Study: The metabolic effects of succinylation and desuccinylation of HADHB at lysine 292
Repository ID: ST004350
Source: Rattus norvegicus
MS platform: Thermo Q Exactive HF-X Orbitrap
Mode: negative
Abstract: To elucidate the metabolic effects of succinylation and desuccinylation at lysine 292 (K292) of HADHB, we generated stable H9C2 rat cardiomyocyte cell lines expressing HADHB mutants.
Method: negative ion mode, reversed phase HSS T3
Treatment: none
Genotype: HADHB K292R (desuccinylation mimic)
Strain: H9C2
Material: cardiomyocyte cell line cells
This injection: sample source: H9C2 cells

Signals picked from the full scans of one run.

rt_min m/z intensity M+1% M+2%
6.81 116.9713 6.6e5 - -
6.81 253.1435 5.0e5 - -
6.83 494.2525 2.8e6 22 -
6.83 530.3008 2.2e6 - -
6.83 449.0447 1.7e6 48 -
6.83 209.1539 1.1e6 - -
6.83 142.0194 6.8e5 - -
6.83 137.0345 6.2e5 - -
6.84 197.1538 2.8e6 - -
6.84 215.1646 2.7e6 - -
6.84 257.1310 2.4e6 - -
6.84 233.1903 1.8e6 - -
6.84 448.2808 1.5e6 - -
6.84 281.2117 1.2e6 - -
6.84 220.1698 1.1e6 - -
6.84 246.1492 1.0e6 - -
6.84 576.2745 8.7e5 - -
6.84 155.0008 8.6e5 - -
6.85 541.0825 6.1e6 34 31
6.85 431.0309 3.6e6 39 -
6.85 241.0377 3.5e6 - -
6.85 225.0247 2.5e6 - -
6.85 325.2011 2.0e6 - -
6.85 167.0194 1.2e6 - -
6.85 156.9899 9.6e5 - -
6.85 226.9964 9.5e5 - -
6.85 445.0833 9.5e5 - -
6.85 287.2227 9.2e5 - -
6.85 467.0642 7.7e5 - -
6.85 113.0345 6.8e5 - -
6.86 528.3095 4.5e6 - -
6.86 224.0278 3.4e6 - -
6.86 247.1870 2.9e6 - -
6.86 499.0706 1.8e6 52 63
6.86 250.1440 1.6e6 - -
6.86 463.0936 1.3e6 - -
6.86 83.0002 8.5e5 - -
6.86 485.0175 8.4e5 - -
6.86 374.2573 8.3e5 - -
6.86 357.2644 6.6e5 - -
